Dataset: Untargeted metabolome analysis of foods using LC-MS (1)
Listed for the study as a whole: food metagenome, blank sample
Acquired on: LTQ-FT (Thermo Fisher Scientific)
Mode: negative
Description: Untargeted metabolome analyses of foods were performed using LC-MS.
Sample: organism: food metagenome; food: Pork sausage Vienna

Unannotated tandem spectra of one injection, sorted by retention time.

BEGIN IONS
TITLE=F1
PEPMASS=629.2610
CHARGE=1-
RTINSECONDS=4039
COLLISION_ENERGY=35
372.4356 69
416.3079 65
417.1470 87
432.2661 894
433.2778 506
434.2300 53
460.1671 53
461.0441 74
476.0562 914
477.1481 945
478.2841 999
479.2625 589
491.4491 89
535.4014 73
536.2691 78
553.3049 362
554.2496 520
585.2254 812
586.3270 610
597.3701 395
598.3452 194
611.2814 57
END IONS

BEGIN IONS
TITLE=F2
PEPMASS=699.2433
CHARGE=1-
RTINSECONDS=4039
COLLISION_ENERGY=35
262.0305 21
387.0803 56
653.2684 999
654.1917 29
681.4211 41
END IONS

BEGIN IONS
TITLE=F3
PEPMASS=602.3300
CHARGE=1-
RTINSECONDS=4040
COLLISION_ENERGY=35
222.9433 36
240.9839 322
242.0117 158
243.1231 210
283.2992 878
284.3300 999
286.3312 90
315.0245 349
316.1432 275
317.1865 381
318.0845 52
419.3256 294
420.4796 357
421.3129 635
422.4550 75
437.4822 40
439.3102 26
460.3055 35
556.3384 60
566.3128 33
583.2442 26
584.6330 26
END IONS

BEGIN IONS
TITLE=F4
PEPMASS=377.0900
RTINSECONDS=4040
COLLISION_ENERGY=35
118.8510 42
130.9146 33
160.9933 285
178.8707 30
215.0775 118
249.0560 33
257.1277 38
263.0726 74
280.7829 42
333.2930 39
334.3266 23
339.1193 39
341.2100 999
342.0537 39
347.1701 21
349.0919 30
358.4256 90
359.2010 109
361.0532 58
362.3396 28
END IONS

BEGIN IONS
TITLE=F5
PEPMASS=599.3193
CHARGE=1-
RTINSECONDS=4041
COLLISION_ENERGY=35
223.0446 55
241.0114 430
242.0685 139
243.0071 44
283.3270 723
284.3011 999
285.2554 176
315.0596 469
316.1737 245
317.2308 47
419.3131 189
420.2998 570
421.2189 149
END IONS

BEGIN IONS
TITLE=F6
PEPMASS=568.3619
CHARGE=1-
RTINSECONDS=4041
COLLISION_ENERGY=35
508.4935 999
532.2905 22
END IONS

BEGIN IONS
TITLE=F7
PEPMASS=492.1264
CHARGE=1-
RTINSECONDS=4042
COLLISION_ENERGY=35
445.3617 26
446.2555 33
448.2713 33
454.2328 476
455.2670 223
456.2149 999
457.3082 36
474.1590 22
END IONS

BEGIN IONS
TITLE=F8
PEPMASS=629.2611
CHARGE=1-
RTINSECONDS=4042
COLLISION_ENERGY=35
372.3107 56
405.3938 36
416.2914 95
432.2386 785
433.2249 661
476.1555 736
477.2063 567
478.2477 999
479.3333 596
509.3448 56
535.0927 76
536.0459 70
553.3074 401
554.3102 268
585.1467 753
586.1671 658
597.3105 405
598.4527 220
602.7125 29
611.8214 58
613.1887 56
614.1807 44
END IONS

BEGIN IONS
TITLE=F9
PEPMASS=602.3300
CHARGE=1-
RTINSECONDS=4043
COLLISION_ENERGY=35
222.9471 52
224.9642 25
241.0196 397
242.1015 233
243.0268 278
283.2953 999
284.2615 813
315.1384 362
316.0932 227
317.1692 372
318.1823 57
419.3607 231
420.3420 234
421.3848 606
422.2889 36
556.1581 36
558.2312 33
566.3284 33
570.1813 25
586.8079 21
END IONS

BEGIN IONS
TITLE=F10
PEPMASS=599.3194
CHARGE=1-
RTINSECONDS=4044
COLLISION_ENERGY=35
223.0432 65
224.0260 26
241.0366 591
242.0657 201
243.1727 45
283.3352 999
285.3299 248
315.0798 606
316.1513 340
317.2598 24
419.2731 279
420.3122 776
421.3342 115
END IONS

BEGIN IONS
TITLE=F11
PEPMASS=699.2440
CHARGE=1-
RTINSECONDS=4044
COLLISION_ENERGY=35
387.1144 28
653.2752 999
663.2186 22
END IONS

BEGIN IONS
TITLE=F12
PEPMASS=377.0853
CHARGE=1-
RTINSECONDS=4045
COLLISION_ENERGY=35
160.9553 265
178.9508 74
214.9747 95
221.1100 29
262.9790 33
270.1878 28
280.9708 38
315.0790 28
316.9998 21
333.0908 72
341.2644 999
358.1066 54
359.2913 53
362.2108 23
END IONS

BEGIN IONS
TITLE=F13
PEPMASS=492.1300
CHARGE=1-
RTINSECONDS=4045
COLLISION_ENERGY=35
445.3764 32
448.1564 42
454.2457 410
456.0986 999
END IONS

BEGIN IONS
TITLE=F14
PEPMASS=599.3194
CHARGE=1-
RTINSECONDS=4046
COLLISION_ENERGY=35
223.0806 22
241.0815 255
283.2974 999
315.0917 316
419.3434 380
437.2966 20
END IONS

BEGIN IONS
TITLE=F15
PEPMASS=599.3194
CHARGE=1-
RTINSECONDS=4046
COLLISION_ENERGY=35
223.0602 38
240.9965 413
242.0820 113
242.9839 27
283.3323 644
284.3128 999
315.1313 306
316.1945 177
317.1621 45
419.3368 153
420.3397 558
421.3552 94
END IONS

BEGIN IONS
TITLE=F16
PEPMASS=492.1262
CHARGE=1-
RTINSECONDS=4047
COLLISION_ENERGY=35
445.2865 55
448.2942 60
454.2152 463
455.2085 129
456.3053 999
457.2955 22
END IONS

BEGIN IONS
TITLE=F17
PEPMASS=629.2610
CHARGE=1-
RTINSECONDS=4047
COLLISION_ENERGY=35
405.4617 47
415.7367 41
416.9514 127
432.2825 999
433.3361 822
435.4136 48
476.1739 704
477.1965 901
478.1912 997
479.3270 746
492.4142 53
509.4265 71
533.2134 41
536.4481 74
553.3548 81
554.3324 297
579.4711 57
585.2276 399
586.1617 749
594.1448 68
597.2800 374
598.2794 425
END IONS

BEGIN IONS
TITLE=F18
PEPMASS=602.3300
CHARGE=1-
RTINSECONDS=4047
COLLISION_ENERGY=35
222.9806 51
224.2296 20
241.0270 399
242.0724 176
243.0716 263
283.3484 999
284.3028 757
285.3475 805
315.0521 234
316.0840 291
317.0876 282
318.1857 25
419.4996 227
420.3821 320
421.3137 531
422.2649 54
439.4495 33
541.9976 28
551.6367 32
556.2322 24
END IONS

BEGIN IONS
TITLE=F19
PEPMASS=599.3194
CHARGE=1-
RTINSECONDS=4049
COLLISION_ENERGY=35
223.0504 32
241.0631 315
283.3068 999
315.0925 349
419.3137 398
END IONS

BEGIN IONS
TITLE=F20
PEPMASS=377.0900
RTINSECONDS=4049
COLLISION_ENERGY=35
161.0127 206
179.0156 69
215.0079 74
280.8852 54
333.0555 41
341.1941 999
358.3346 33
359.1582 24
362.3229 24
END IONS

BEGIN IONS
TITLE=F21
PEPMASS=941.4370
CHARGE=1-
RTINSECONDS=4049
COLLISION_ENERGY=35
656.9174 241
662.2339 165
784.7719 105
785.4275 218
827.3708 75
828.7941 330
835.2606 67
849.4306 555
850.6208 999
867.1341 330
873.8579 450
894.9948 399
922.9133 421
923.6178 715
END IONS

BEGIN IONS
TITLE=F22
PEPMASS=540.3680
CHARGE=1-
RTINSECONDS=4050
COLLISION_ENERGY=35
421.0471 29
480.4066 999
504.3099 36
523.2890 21
END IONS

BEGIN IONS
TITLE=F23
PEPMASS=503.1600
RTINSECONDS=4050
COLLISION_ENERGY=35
179.0792 217
262.7714 160
323.0751 939
341.0832 104
367.1202 364
373.2906 140
385.3839 114
407.9689 102
411.4256 107
413.1734 102
414.9608 146
425.1592 118
432.4974 105
439.6894 133
456.4499 168
457.2111 633
459.1802 281
465.2746 144
467.2007 583
468.2561 999
484.9140 610
488.1644 327
END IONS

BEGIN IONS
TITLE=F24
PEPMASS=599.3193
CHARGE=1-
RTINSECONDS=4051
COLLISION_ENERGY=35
223.0169 85
241.0295 815
315.0961 832
333.2220 23
419.3563 999
437.2176 30
END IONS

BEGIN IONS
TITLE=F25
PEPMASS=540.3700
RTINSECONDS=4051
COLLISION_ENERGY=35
480.4200 999
END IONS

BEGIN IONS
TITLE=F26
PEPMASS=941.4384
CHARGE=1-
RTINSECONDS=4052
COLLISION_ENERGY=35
582.4302 205
637.5508 78
761.8701 208
790.0544 136
791.5731 999
798.1505 137
800.3381 177
811.5541 294
845.4951 305
851.3022 174
852.9010 255
856.5733 246
867.0558 398
881.8867 334
909.4905 228
922.9783 339
924.2765 353
END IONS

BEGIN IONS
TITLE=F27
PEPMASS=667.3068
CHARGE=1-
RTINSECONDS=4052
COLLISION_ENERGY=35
401.2764 21
466.7766 24
579.2938 22
599.4650 999
600.6295 31
621.1182 55
END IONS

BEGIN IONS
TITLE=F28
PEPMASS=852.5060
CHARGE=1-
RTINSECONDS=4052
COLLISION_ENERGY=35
502.4979 22
669.5810 23
701.5829 31
713.7261 25
781.5490 56
792.8221 126
793.5599 999
806.2361 30
END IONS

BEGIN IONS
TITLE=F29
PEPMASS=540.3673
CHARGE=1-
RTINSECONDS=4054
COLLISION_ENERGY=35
480.4153 999
494.0417 22
502.1382 23
504.2603 27
END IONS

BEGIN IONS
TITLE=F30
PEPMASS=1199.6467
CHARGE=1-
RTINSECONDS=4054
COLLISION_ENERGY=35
713.4393 594
1046.4448 999
END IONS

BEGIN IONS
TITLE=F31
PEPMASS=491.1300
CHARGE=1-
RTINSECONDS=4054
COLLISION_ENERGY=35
294.3207 25
444.8732 39
445.4968 44
447.0709 34
454.2370 799
455.2262 999
456.3533 290
473.4569 61
476.4425 22
END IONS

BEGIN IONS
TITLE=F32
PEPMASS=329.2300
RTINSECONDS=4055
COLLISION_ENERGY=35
166.9826 28
171.1288 789
199.1679 22
201.1730 351
213.1661 42
247.1716 31
251.1203 58
269.2521 21
275.2638 112
283.2403 41
283.9335 28
285.0726 195
291.1215 29
293.3223 307
294.0525 28
309.2525 70
311.2181 999
314.2030 371
END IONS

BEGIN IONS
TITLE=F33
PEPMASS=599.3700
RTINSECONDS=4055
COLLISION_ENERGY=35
241.0938 245
283.2728 999
315.0879 232
419.3143 330
END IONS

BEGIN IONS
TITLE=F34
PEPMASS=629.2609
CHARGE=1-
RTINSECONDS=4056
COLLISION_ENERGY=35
372.2936 24
416.1774 36
432.2442 783
460.3290 29
476.1401 747
477.2682 171
478.3539 999
488.2433 121
491.5092 25
535.3261 41
553.2625 243
583.4351 22
584.6153 81
585.3581 356
593.0828 21
597.3163 360
611.1590 32
END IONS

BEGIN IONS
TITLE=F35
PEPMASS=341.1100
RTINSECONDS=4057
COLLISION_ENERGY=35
100.9257 23
142.9060 81
160.9795 88
178.9198 227
241.2266 30
281.1888 31
294.9301 66
297.2277 178
305.1885 95
323.1479 999
326.2153 230
END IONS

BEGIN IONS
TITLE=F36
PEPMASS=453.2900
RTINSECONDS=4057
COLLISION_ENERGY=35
200.9019 164
407.3545 999
409.2765 29
435.1518 31
438.2191 24
439.2384 24
END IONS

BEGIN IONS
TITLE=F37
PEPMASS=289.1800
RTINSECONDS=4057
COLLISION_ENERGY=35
271.2239 999
273.1277 39
END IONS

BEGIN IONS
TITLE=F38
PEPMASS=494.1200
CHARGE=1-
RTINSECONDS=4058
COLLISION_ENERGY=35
280.1787 27
420.0823 22
450.2804 22
456.1538 999
457.2373 205
458.2482 660
466.0851 20
475.4889 37
479.2895 56
END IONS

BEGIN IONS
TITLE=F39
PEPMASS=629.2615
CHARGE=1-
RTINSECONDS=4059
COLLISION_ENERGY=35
372.3223 28
416.1125 29
432.2669 742
433.3530 54
460.3505 61
476.1287 530
477.3134 112
478.2724 999
488.3610 287
491.3080 48
535.2143 64
553.1966 220
585.1212 407
597.3276 498
599.3315 20
610.1807 37
611.4011 53
613.4215 23
END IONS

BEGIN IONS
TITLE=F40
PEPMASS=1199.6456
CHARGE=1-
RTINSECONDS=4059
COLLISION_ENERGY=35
601.2759 713
936.9364 127
970.1409 999
1090.8407 533
1115.4858 668
1120.1379 744
1126.2537 355
1181.9783 276
END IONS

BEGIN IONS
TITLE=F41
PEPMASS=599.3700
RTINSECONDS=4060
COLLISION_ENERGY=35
222.9148 35
241.0557 258
283.2591 999
315.1514 361
333.1332 26
419.3721 325
END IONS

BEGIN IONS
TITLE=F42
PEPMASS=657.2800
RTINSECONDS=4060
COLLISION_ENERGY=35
279.9678 20
347.2617 33
391.3182 20
453.3899 26
581.3152 26
599.3882 999
619.1736 31
625.4542 74
639.3651 65
END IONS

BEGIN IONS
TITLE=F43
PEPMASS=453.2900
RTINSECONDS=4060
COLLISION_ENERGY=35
200.9005 271
243.2976 26
271.1323 26
380.2620 23
407.4264 999
409.3161 42
415.0765 29
417.3135 64
418.1849 30
435.1511 38
435.8284 28
438.2203 28
439.2426 91
END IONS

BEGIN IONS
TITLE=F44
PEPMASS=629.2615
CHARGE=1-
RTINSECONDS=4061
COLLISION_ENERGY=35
285.2578 41
372.4083 40
404.3307 60
416.2487 90
432.3461 999
433.4023 67
460.2686 31
476.2153 762
477.2639 184
478.2664 987
488.3344 504
491.2755 40
493.1142 33
509.3168 27
523.2059 29
535.3970 55
553.3156 317
582.8454 42
585.2559 493
597.4031 594
610.3351 77
611.1164 82
END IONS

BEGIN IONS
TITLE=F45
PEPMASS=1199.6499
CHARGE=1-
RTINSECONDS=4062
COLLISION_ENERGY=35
764.6539 120
892.7842 139
972.0159 758
1031.0463 799
1119.3186 418
1152.6993 127
1169.2900 441
1181.6562 999
1183.7491 769
END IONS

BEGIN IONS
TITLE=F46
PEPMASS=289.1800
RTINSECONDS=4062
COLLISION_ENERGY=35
271.1830 999
273.3087 30
END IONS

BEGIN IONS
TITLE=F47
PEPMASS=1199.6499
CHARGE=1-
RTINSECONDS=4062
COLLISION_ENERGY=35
998.2169 86
1037.4561 148
1071.2867 999
1163.9875 157
END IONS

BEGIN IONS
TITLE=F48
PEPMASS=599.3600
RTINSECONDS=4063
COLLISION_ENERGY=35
222.9685 23
241.1123 283
283.2557 999
315.0936 339
419.3134 357
END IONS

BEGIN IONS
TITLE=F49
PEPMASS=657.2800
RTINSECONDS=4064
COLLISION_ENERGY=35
298.9690 23
599.4849 999
613.3347 42
625.2647 39
638.6474 58
END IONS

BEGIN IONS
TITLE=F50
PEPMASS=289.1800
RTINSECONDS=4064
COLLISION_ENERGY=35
271.2563 999
273.2648 31
END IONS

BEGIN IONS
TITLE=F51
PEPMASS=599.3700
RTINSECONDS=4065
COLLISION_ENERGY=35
241.0822 307
283.2999 999
315.1183 345
419.3418 401
END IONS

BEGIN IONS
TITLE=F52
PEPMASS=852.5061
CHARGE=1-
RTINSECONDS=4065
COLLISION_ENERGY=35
392.4721 22
583.2903 27
635.2622 29
658.6046 24
670.5587 40
701.6306 33
702.2706 115
713.5473 30
714.4962 35
778.5705 35
788.5034 20
793.5332 999
794.6149 864
835.7542 46
END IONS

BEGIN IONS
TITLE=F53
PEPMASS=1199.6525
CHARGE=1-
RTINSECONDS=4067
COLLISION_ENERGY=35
704.3008 393
893.4769 666
1050.0018 830
1122.9972 999
END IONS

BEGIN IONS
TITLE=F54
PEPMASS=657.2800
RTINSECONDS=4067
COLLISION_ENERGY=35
599.4028 999
610.3084 25
613.3795 67
621.5862 41
625.3743 27
639.1357 30
END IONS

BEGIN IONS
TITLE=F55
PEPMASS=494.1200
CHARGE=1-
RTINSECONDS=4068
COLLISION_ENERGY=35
280.8186 35
297.2908 39
405.1808 31
432.0834 20
447.8250 72
448.9889 57
450.1506 73
455.3326 193
456.1970 999
457.3445 377
458.2848 776
459.3347 26
475.4978 54
476.2578 55
478.4334 25
479.3372 47
480.0241 54
END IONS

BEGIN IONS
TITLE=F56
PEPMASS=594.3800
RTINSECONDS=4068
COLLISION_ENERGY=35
315.1168 27
465.8147 29
506.4400 49
534.3897 999
535.5712 23
551.0614 43
558.0626 32
567.5975 27
580.1887 23
END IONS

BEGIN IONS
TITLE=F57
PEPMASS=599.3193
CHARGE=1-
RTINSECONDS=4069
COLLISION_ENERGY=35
223.0749 53
241.0142 471
242.0797 128
243.0772 34
283.3343 736
284.3008 999
315.0728 352
316.1725 208
317.1989 63
419.3329 240
420.3416 625
421.3316 64
END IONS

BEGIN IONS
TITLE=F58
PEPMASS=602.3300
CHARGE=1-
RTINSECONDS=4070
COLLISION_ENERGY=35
223.0007 43
225.0149 20
241.0984 383
242.0368 157
243.0590 209
283.3151 999
284.3258 888
285.3538 787
315.1230 405
316.1049 216
317.1748 319
318.3314 39
419.3640 329
420.3012 323
421.3209 604
422.1669 38
558.2673 26
END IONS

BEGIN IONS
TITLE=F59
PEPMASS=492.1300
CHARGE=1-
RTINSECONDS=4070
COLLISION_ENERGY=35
445.6590 49
448.3120 49
454.1732 438
455.3201 241
456.2667 999
477.1308 24
END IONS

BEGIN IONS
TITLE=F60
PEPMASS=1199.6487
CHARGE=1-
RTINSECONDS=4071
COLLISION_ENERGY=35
599.5779 999
663.8566 376
1060.4558 319
1098.9296 394
1099.7068 280
1101.2390 156
1116.0630 132
1123.8259 310
1149.8933 175
1182.1461 930
END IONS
